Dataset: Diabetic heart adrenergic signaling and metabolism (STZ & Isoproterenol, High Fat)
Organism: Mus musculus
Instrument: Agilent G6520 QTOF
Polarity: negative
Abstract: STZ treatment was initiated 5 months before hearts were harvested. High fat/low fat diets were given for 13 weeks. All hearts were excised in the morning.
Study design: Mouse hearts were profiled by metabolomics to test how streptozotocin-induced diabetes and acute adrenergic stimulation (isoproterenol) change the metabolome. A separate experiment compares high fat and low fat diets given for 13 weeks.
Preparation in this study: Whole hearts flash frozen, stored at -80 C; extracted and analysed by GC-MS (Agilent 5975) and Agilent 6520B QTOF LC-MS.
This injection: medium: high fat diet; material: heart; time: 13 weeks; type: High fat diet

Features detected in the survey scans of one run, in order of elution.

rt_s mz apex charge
451 739.483 1.4e3 -
451 375.163 9.4e2 -
451 479.154 8.3e2 -
452 853.558 1.3e3 -
452 806.528 1.2e3 -
452 232.990 8.8e2 -
453 410.132 1.4e3 1
453 258.907 1.2e3 -
453 851.553 1.2e3 -
453 176.032 1.1e3 -
453 760.484 1.1e3 -
454 571.264 4.1e3 -
454 173.107 1.2e3 -
454 165.041 1.2e3 -
454 856.536 1.0e3 -
455 374.157 3.2e3 -
455 854.548 1.8e3 -
455 173.105 1.3e3 -
455 657.550 1.3e3 -
456 684.570 1.1e3 -
457 227.126 1.2e3 -
458 258.904 9.1e2 -
459 482.098 1.5e3 -
459 806.512 1.2e3 -
459 134.051 1.0e3 -
460 572.269 1.2e3 -
461 115.068 3.6e3 -
461 172.947 1.9e3 -
461 670.554 1.1e3 -
461 778.526 9.7e2 -
461 721.460 9.0e2 -
462 765.527 9.1e2 -
463 854.532 1.5e3 1
463 120.031 1.1e3 -
463 248.959 9.4e2 -
463 829.524 8.9e2 -
464 537.484 3.8e3 -
464 575.457 2.9e3 -
464 243.155 1.1e3 -
464 146.016 9.2e2 -
